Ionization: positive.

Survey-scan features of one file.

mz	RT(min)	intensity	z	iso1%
810.952	13.00	6.1e3	-	-
796.256	13.03	1.1e4	-	-
378.039	13.06	2.7e4	-	-
268.061	13.06	1.1e4	-	-
308.269	13.06	1.0e4	-	-
470.356	13.11	2.0e4	-	-
508.148	13.11	1.5e4	-	-
613.211	13.11	6.6e3	-	-
381.035	13.14	1.6e4	-	-
539.622	13.14	1.2e4	-	-
308.000	13.14	1.2e4	-	-
359.748	13.14	1.0e4	-	-
173.128	13.18	9.7e3	-	-
269.809	13.18	9.0e3	-	-
540.593	13.18	6.0e3	-	-
1121.732	13.18	5.3e3	-	-
382.029	13.24	1.4e4	-	-
269.812	13.24	1.0e4	-	-
249.206	13.27	1.6e4	-	-
324.207	13.27	1.3e4	-	-
610.304	13.27	7.4e3	-	-
559.362	13.27	5.6e3	-	-
391.284	13.32	1.1e4	-	-
189.015	13.32	7.3e3	-	-
215.851	13.32	7.3e3	-	-
274.006	13.36	1.2e4	-	-
308.269	13.39	1.2e4	-	-
252.217	13.39	7.8e3	-	-
198.185	13.42	1.1e4	-	-
1148.756	13.42	8.1e3	-	-
811.401	13.45	2.4e4	-	-
294.263	13.48	9.0e3	-	-
143.118	13.48	7.3e3	-	-
326.142	13.52	2.9e4	-	-
324.207	13.52	1.3e4	-	-
508.148	13.56	2.6e4	-	-
360.131	13.59	2.4e4	-	-
224.185	13.59	1.5e4	-	-
489.160	13.59	9.8e3	-	-
199.029	13.59	7.1e3	-	-
224.011	13.62	7.4e3	-	-
249.206	13.66	2.0e4	-	-
1495.698	13.68	1.4e4	-	-
1140.655	13.68	7.8e3	-	-
162.568	13.71	1.8e4	-	-
188.016	13.71	1.2e4	-	-
198.185	13.71	1.1e4	-	-
268.061	13.71	1.0e4	-	-
162.569	13.71	1.0e4	-	-
304.646	13.74	7.6e3	-	-
811.879	13.74	6.2e3	-	-
189.017	13.79	7.9e3	-	-
1119.659	13.79	5.8e3	-	-
541.280	13.82	1.4e4	-	-
641.269	13.82	9.2e3	-	-
391.284	13.85	1.3e4	-	-
380.037	13.85	1.0e4	-	-
328.160	13.88	3.4e4	-	-
539.619	13.88	9.6e3	-	-
224.185	13.92	1.2e4	-	-
540.604	13.92	6.8e3	-	-
1146.752	13.95	2.6e4	-	-
198.185	13.95	1.3e4	-	-
274.006	13.95	1.0e4	-	-
304.645	13.95	8.0e3	-	-
195.087	13.98	1.7e4	-	-
391.283	13.98	9.6e3	-	-
267.096	14.03	1.7e4	-	-
381.035	14.03	1.4e4	-	-
382.029	14.03	1.3e4	-	-
1148.756	14.03	9.6e3	-	-
405.448	14.03	9.4e3	-	-
607.264	14.03	5.8e3	-	-
294.263	14.06	1.0e4	-	-
308.269	14.06	9.9e3	-	-
405.201	14.06	6.5e3	-	-
224.011	14.10	1.0e4	-	-
539.611	14.10	8.6e3	-	-
609.236	14.10	6.9e3	-	-
328.087	14.13	1.2e4	-	-
117.590	14.13	6.5e3	-	-
274.006	14.13	6.0e3	-	-
267.236	14.13	5.9e3	-	-
539.633	14.16	1.1e4	-	-
269.813	14.16	9.2e3	-	-
189.017	14.16	7.1e3	-	-
489.159	14.20	2.2e4	-	-
442.098	14.20	1.5e4	-	-
310.077	14.20	1.5e4	-	-
320.132	14.20	1.0e4	-	-
540.946	14.24	3.2e4	-	-
198.185	14.24	1.7e4	-	-
1121.730	14.28	1.2e4	-	-
365.190	14.28	1.1e4	-	-
274.006	14.28	9.2e3	-	-
551.351	14.31	1.9e4	2	73
379.029	14.31	1.2e4	-	-
207.159	14.31	9.4e3	-	-
812.417	14.31	8.4e3	-	-
474.106	14.34	2.2e4	-	-
